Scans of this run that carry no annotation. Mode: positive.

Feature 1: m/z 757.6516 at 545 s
59.063 46
184.069 8
367.249 15
478.534 62
479.541 142
574.471 11
574.488 10
603.533 11
659.643 6
698.487 12
699.584 12
699.620 9
739.639 12
740.526 6
755.138 12
757.648 999

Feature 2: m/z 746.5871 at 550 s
184.072 118
282.276 9
310.312 257
311.311 8
339.290 201
354.413 11
355.419 24
367.329 18
466.535 10
467.496 18
467.529 15
468.488 7
468.541 37
604.554 8
605.554 180
631.580 12
711.649 8
728.567 25
728.747 9
729.557 17
729.662 15
746.597 999

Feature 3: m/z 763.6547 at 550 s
59.064 26
101.106 34
184.073 393
185.078 100
310.310 466
339.290 443
465.379 27
578.523 102
680.615 43
681.628 999
703.594 42
728.556 24
746.568 403

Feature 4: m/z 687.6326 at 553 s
113.129 21
149.024 156
150.029 52
167.032 31
168.047 14
205.099 15
206.086 40
261.163 30
279.163 204
280.162 100
313.272 14
315.265 42
389.301 31
391.285 228
391.318 31
392.292 562
411.361 16
417.361 16
669.642 27
680.598 48
680.634 106
687.632 999

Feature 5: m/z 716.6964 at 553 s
59.063 153
326.375 6
339.281 5
575.500 9
601.508 10
699.589 46
714.419 19
716.695 999

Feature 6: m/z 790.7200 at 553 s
184.073 118
185.076 24
605.550 999
773.762 20

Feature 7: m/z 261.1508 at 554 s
98.976 999
99.979 366
140.001 87
157.098 275
158.996 92
159.009 462
160.003 371
226.187 330

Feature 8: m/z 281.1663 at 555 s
121.028 41
122.029 22
123.034 36
149.023 607
150.026 849
151.028 999
205.086 42
206.088 95
207.092 191
281.165 219

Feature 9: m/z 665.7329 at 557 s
102.127 187
440.203 54
496.277 140
497.270 132
497.297 44
550.487 54
552.330 153
553.329 98
553.349 99
564.566 37
564.610 999
565.602 26
578.617 137
578.648 55
592.640 38
608.407 52
609.400 396
647.647 93
647.695 45
648.551 45
648.689 28
663.540 37

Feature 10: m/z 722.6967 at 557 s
339.289 431
349.345 21
423.384 522
687.630 999
705.643 115

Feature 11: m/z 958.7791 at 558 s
184.073 56
301.142 45
663.453 24
680.621 184
900.747 999

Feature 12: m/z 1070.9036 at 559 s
413.268 985
484.317 24
607.388 23
663.457 247
680.471 22
680.505 42
680.626 999
894.706 20
896.693 24
900.761 20
922.721 51
922.745 44
988.812 48
1052.878 31
1053.717 31

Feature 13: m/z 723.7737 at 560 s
88.113 84
337.271 22
339.290 163
340.294 135
423.385 127
424.388 190
425.411 21
426.402 36
495.269 44
551.327 37
607.382 26
607.403 32
636.658 21
663.458 290
688.632 999
706.498 28
706.645 26
706.668 22
723.770 341

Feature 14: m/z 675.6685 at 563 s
360.353 147
640.630 999
658.641 28
675.668 131

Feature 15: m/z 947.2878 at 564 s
59.061 49
59.077 21
184.078 68
279.236 19
383.450 55
493.366 37
505.347 50
845.668 16
859.681 49
860.712 16
887.432 66
887.607 166
888.637 50
901.737 50
912.382 17
923.745 51
923.792 51
929.807 17
930.557 51
930.808 34
947.292 999

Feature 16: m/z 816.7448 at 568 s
184.073 578
185.077 41
426.466 999
516.408 26
517.409 39
518.428 89
519.440 104
520.445 78
521.451 62
544.445 30
545.452 55
573.491 32
574.495 34
575.501 79
598.513 32
599.482 46
599.512 30
600.518 63
601.516 83
631.564 48
758.587 26
799.671 211

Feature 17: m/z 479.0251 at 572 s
88.113 999
89.116 140
222.109 22
372.120 53

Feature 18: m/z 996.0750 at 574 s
264.270 66
265.276 41
480.554 371
549.548 34
559.566 35
576.566 38
577.573 70
977.868 999
996.077 244

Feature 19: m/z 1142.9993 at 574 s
480.552 999
1143.004 653

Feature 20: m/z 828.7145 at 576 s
264.267 14
438.504 26
531.442 75
533.455 58
543.438 15
550.623 12
557.463 28
571.478 31
573.489 55
583.472 13
585.482 12
597.481 20
599.503 52
630.619 41
648.633 53
687.627 39
713.647 15
768.506 24
768.544 15
810.685 136
811.682 79
828.707 999

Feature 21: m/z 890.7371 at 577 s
311.244 31
337.273 35
545.458 434
569.458 124
573.483 49
575.504 277
577.518 380
589.488 86
591.500 999
593.463 71
593.514 99
595.473 78
601.519 35
603.536 333
617.515 796
619.526 107
623.486 47
623.515 78
645.491 62
647.494 39
855.742 103
873.748 613

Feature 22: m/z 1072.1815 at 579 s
480.553 999
1053.883 51
1053.926 37
1054.903 106
1072.189 300

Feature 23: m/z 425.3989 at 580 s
57.071 12
83.086 11
88.115 16
123.116 31
124.121 19
283.320 14
300.326 211
301.331 497
356.389 19
369.382 41
408.351 17
425.400 999

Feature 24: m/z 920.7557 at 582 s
467.371 53
477.393 18
491.373 42
493.390 20
501.396 17
574.497 14
575.502 99
601.523 96
603.535 247
605.554 65
621.535 16
651.552 15
735.630 32
757.637 28
763.623 28
764.632 39
775.673 42
777.677 16
885.790 120
903.807 48
917.804 14
920.761 999

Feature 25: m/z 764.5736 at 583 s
102.128 116
463.378 25
465.393 37
465.412 30
467.398 23
467.415 24
467.432 30
491.406 251
493.423 60
521.452 26
523.464 44
547.470 24
549.485 23
551.506 69
575.504 45
577.503 38
577.524 119
623.492 35
623.527 39
663.457 57
729.686 26
764.576 999

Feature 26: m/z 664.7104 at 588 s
59.061 31
264.272 30
284.295 59
439.203 56
440.212 100
495.268 108
496.271 303
551.331 101
552.330 314
577.614 29
606.659 532
607.390 58
608.401 393
628.612 59
629.553 60
629.661 119
646.619 71
646.654 29
647.540 35
647.654 93
647.697 47
664.710 999

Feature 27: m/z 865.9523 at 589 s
88.114 646
89.116 172
521.467 472
551.505 274
566.491 188
578.524 515
591.498 183
592.488 265
592.518 192
604.541 287
605.539 999
606.549 583
787.600 253
797.655 372
797.680 440
805.609 406
806.638 224
821.767 194
830.753 293
830.841 228
848.703 164
848.768 274

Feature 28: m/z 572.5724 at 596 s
534.596 952
534.654 36
536.604 257
537.465 49
572.576 999

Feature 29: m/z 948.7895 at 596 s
464.386 10
465.399 17
491.380 21
493.389 135
503.412 41
505.426 22
509.379 12
601.519 34
603.535 137
679.571 17
761.672 12
763.667 40
785.669 21
786.661 15
791.676 15
792.670 52
803.704 50
832.712 10
913.840 11
931.766 10
945.771 11
948.789 999

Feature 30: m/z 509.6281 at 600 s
256.300 302
257.304 297
284.332 298
285.335 339
507.965 999

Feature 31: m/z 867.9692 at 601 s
88.114 46
146.983 65
184.074 67
269.222 48
311.232 52
508.593 66
523.467 999
563.790 331
563.832 93
564.801 93
564.825 47
565.783 70
580.516 71
595.457 120
595.483 239
611.852 49
611.894 364
623.507 392
808.605 112
850.771 57
851.710 186
851.747 215

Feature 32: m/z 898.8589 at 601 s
261.222 31
262.224 26
263.236 43
264.240 32
337.272 28
338.278 31
339.286 21
508.583 388
597.489 92
598.493 314
599.500 618
600.507 901
601.511 948
602.524 316
603.526 343
627.527 28
863.743 113
880.754 39
881.752 999
895.907 44

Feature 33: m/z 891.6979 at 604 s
88.113 999
89.072 50
89.117 108
549.495 47
603.535 36
604.541 83
825.698 65
832.741 37

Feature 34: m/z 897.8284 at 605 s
261.222 66
262.225 31
263.238 41
337.275 41
339.291 35
573.491 27
574.493 50
575.506 42
576.509 72
597.490 405
598.494 662
599.505 630
600.508 900
601.522 425
602.524 687
604.538 32
624.508 46
625.522 29
626.525 69
862.741 146
880.750 999
894.904 58

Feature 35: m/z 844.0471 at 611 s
184.074 999
565.628 189
571.501 190
573.482 380
575.523 380
659.591 153
659.615 764
825.859 114
827.717 912

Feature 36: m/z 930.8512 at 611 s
74.099 18
88.116 7
102.128 134
184.076 9
575.508 5
599.489 5
648.631 15
829.693 6
872.686 8
872.718 17
927.755 10
930.844 999

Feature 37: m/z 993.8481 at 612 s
88.112 999
89.115 138
139.047 120
601.515 75
851.736 89
877.695 90
877.734 151
916.672 277
933.639 70
933.697 117
976.663 159
976.697 143
976.775 119
990.629 48

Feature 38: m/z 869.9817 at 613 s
184.073 729
524.461 225
549.489 716
571.476 287
572.479 313
573.484 170
573.493 999
575.498 419
575.524 183
597.480 200
597.516 240
598.500 440
599.494 547
599.517 254
600.511 361
601.541 562
603.539 389
613.594 162
685.601 214
853.730 239
853.763 398
855.739 191

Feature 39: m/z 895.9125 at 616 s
88.113 305
550.490 459
551.472 154
551.501 999
575.500 439
592.822 171
597.493 160
598.477 103
599.503 184
599.522 115
600.502 126
623.485 206
623.511 401
624.533 117
712.621 125
827.743 108
836.607 442
836.674 109
878.718 260
878.763 222
879.732 270
892.909 112

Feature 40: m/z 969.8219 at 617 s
88.113 999
89.071 40
89.116 89
966.773 55

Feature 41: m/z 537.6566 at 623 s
284.332 436
285.335 455
535.907 999

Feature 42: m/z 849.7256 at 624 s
263.237 25
548.473 24
549.489 137
550.493 240
551.505 276
552.508 457
575.504 604
576.508 999
577.520 121
578.523 226
603.533 27
604.539 66
832.747 44

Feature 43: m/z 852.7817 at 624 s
549.498 19
550.484 8
550.508 7
551.498 50
552.504 54
553.506 80
554.519 80
555.519 42
575.496 18
575.516 18
576.510 86
577.501 96
577.525 66
578.512 260
579.517 145
580.521 21
581.535 30
605.540 16
606.560 18
817.684 12
849.760 14
852.784 999

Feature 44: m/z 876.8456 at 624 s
263.238 46
264.241 44
265.251 37
266.256 23
313.275 22
314.278 21
340.295 21
574.494 43
575.505 444
576.508 896
577.512 999
578.523 768
579.527 802
601.521 342
602.525 877
603.528 973
604.541 191
605.543 230
841.760 66
859.770 398
873.989 62

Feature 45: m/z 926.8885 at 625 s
263.238 23
339.292 25
536.615 659
578.526 31
579.527 29
599.506 170
601.522 840
603.536 113
604.539 74
605.539 87
625.519 27
626.525 30
627.536 999
629.553 919
631.569 26
891.785 55
909.794 682
923.859 27

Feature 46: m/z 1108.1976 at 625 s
536.613 800
537.644 19
601.534 32
627.534 19
629.555 18
633.642 17
652.653 30
680.688 24
681.703 37
1089.977 65
1090.001 71
1108.203 999

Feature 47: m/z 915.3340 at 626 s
609.865 46
610.873 435
611.881 463
612.886 283
613.891 108
614.894 15
915.335 999

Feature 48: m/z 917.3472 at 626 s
611.882 111
612.887 847
613.894 586
614.897 68
917.349 999

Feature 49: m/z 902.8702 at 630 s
263.236 22
265.251 23
339.289 26
340.292 27
577.513 36
578.523 45
579.526 43
599.506 36
600.509 118
601.519 436
602.524 873
603.527 999
604.539 549
605.542 625
606.555 52
607.558 51
628.538 46
629.542 70
867.770 59
885.784 430
899.923 38

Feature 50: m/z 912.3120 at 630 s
591.529 27
591.551 18
600.491 15
601.526 18
602.527 27
603.504 13
603.537 38
604.541 32
605.544 34
607.857 178
608.864 209
609.870 200
610.871 150
611.875 86
611.916 15
612.889 66
613.899 13
615.525 12
625.500 15
885.799 12
895.812 18
912.317 999

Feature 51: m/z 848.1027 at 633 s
95.081 27
263.235 36
547.482 28
548.472 233
549.492 375
550.484 139
551.502 253
551.525 64
573.490 149
574.472 85
574.504 113
575.505 999
575.551 91
576.487 38
576.509 168
576.537 43
577.489 58
577.519 288
602.518 74
603.549 118
662.624 51
830.753 46

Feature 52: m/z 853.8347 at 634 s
551.499 98
552.507 286
553.511 432
554.514 310
577.519 105
578.524 512
579.527 999
580.530 862
836.772 29

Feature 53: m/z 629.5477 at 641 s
71.054 5
121.100 13
163.148 6
384.320 13
591.663 124
629.551 999

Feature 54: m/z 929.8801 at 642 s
578.518 27
580.538 35
599.506 44
600.507 84
601.521 235
602.522 429
603.533 219
604.538 387
605.551 127
606.552 222
627.534 164
628.538 335
629.550 499
630.554 999
631.565 253
632.570 524
634.586 34
655.565 24
656.567 74
894.798 81
912.811 516
926.858 25

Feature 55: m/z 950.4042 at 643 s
564.642 20
565.655 17
603.522 27
603.555 18
605.535 13
605.557 23
613.892 221
614.929 12
644.945 24
645.951 475
646.947 43
649.522 15
651.562 22
881.738 18
882.777 15
933.801 55
950.409 999

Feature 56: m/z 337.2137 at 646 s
59.063 999
88.112 24
254.135 40
279.093 211
295.160 65
337.209 915

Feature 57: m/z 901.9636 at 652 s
599.503 27
600.503 35
601.519 527
602.521 999
603.534 392
604.538 509
628.536 29
866.768 20
884.781 160

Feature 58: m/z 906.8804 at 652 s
577.518 34
578.524 53
579.526 58
603.535 204
604.540 682
605.545 973
606.555 908
607.559 999
608.569 94
609.573 100
632.566 88
633.572 101
889.811 73
903.948 25

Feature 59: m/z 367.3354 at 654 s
88.113 999
89.116 403
322.310 33
367.338 224

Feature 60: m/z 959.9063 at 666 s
574.492 49
575.509 38
576.513 41
601.519 300
602.518 605
603.532 89
604.539 162
629.544 65
630.557 155
631.563 90
632.572 163
633.590 42
634.583 40
657.575 38
658.590 145
659.596 384
660.599 999
661.614 294
662.615 805
686.620 113
942.857 227
956.796 37

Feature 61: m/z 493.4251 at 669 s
60.084 21
102.128 999
103.131 287
301.138 25

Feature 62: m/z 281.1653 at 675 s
121.029 37
122.033 31
123.032 25
149.023 543
150.026 774
151.028 999
205.086 31
206.087 70
207.092 175
281.165 244

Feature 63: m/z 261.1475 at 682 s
98.975 999
99.981 548
102.129 92
140.005 324
141.004 163
142.035 435
158.994 115
159.025 863
160.032 173
160.043 866
200.046 129

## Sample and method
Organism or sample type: Mus musculus
Treatment: high-fat diet
Time: 16 weeks of age
Material: dorsal root ganglia
Strain: C57BL/6
Study: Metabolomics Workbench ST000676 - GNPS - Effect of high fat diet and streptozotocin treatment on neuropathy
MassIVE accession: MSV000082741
